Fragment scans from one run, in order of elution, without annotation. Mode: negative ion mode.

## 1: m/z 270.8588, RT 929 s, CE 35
55.9377 <66> 59.0135 <100> 66.9752 <65> 69.9766 <75> 80.0654 <77> 182.1774 <65>

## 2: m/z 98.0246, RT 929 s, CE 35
52.0387 <78> 65.4304 <59> 70.9493 <78> 74.8483 <69> 78.3990 <80> 84.6618 <74> 98.0242 <100>

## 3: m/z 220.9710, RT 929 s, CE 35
51.0811 <43> 59.0134 <100> 90.8602 <42> 109.8623 <44> 136.1583 <42> 142.8609 <39> 188.8180 <46> 190.7886 <42>

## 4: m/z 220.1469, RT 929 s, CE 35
73.0111 <19> 85.8884 <21> 91.0658 <22> 166.9831 <39> 205.1231 <57> 205.8463 <22> 220.1465 <100>

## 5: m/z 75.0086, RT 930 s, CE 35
60.2500 <29> 75.0083 <100>

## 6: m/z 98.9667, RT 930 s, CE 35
59.0134 <32> 60.9926 <100> 72.9106 <24> 74.9644 <27>

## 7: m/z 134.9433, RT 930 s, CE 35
59.0134 <100> 68.9355 <52> 76.0801 <48> 89.0016 <53> 99.9253 <76>

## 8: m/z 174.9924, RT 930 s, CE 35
50.3531 <19> 59.0135 <100> 60.9675 <17> 69.3130 <15> 77.6889 <16> 93.2896 <17> 107.1542 <17> 132.9810 <21> 154.5148 <18> 159.4006 <20>

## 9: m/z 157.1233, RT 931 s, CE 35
59.0135 <100>

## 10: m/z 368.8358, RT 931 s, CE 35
87.1180 <54> 132.9456 <100> 150.0078 <64> 303.9035 <51> 315.1233 <57>

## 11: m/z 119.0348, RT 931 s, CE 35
59.0135 <100>

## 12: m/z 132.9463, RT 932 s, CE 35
50.4183 <15> 59.0135 <100> 67.7012 <16> 69.6406 <15> 99.8476 <16> 125.1046 <16>

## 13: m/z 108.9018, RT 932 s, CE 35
52.6944 <95> 61.0188 <95> 66.1758 <95> 74.5662 <100>

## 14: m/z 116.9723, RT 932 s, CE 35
51.2084 <24> 51.5166 <25> 59.0134 <100> 66.5685 <24> 88.8511 <26> 97.3530 <28> 99.9252 <34> 101.5340 <29> 110.4250 <32>

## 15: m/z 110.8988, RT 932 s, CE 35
50.1773 <84> 50.8184 <82> 51.3877 <91> 51.4485 <80> 53.3047 <93> 53.5233 <95> 59.1013 <100> 64.9879 <98> 69.2010 <95> 82.0767 <86>

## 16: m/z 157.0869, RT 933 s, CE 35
59.0135 <100>

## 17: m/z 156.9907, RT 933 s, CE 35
59.0135 <100>

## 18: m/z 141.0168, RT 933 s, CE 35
59.0135 <100>

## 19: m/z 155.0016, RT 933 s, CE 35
59.0135 <100> 76.9695 <2>

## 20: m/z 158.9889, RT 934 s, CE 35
59.0135 <100> 60.0168 <3> 61.0176 <4>

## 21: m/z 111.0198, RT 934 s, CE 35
52.9420 <61> 53.7956 <63> 54.5400 <58> 66.6945 <66> 67.3213 <68> 70.4910 <65> 90.4302 <60> 91.5250 <72> 93.3520 <60> 97.2391 <70> 104.5463 <68> 111.0195 <100>

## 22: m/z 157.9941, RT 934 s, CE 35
59.0135 <100> 60.0168 <29>

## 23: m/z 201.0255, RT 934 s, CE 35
59.0135 <100> 77.8841 <10> 118.9969 <11> 133.0358 <11> 141.9275 <13> 165.1817 <12>

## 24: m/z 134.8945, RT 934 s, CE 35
59.0133 <36> 61.0178 <18> 99.9253 <32> 107.0360 <24> 110.9840 <21> 122.1449 <21> 134.8940 <100>

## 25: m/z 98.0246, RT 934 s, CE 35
50.5459 <98> 51.6068 <100> 60.4143 <91> 61.8946 <99>

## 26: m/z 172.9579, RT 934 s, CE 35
59.0135 <33> 65.6122 <35> 84.1933 <41> 120.1508 <38> 143.4963 <35> 154.9470 <100>

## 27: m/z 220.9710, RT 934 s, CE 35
59.0134 <100> 69.8882 <31> 89.0336 <39> 149.9859 <51> 166.9833 <66> 205.1231 <46>

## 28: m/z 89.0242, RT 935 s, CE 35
59.0133 <64> 65.7156 <40> 83.5956 <43> 89.0240 <100>

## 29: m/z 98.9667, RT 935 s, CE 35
51.9291 <27> 52.0118 <28> 52.9009 <29> 59.0133 <41> 60.9925 <100>

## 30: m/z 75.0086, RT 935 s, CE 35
52.7979 <28> 53.2611 <28> 53.7239 <28> 59.4679 <26> 60.2165 <27> 60.9544 <33> 63.2011 <36> 65.9229 <30> 75.0083 <100>

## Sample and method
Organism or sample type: Vibrio cholerae
Mass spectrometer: Thermo Fusion Orbitrap
Study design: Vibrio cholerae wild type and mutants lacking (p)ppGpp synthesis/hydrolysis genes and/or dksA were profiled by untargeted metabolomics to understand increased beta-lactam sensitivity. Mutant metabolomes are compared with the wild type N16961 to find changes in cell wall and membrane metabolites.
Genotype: wild type
Material: bacterial cells
Strain: N16961 background
Method: hilic neg
Run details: sample source: Bacterial origin
Title: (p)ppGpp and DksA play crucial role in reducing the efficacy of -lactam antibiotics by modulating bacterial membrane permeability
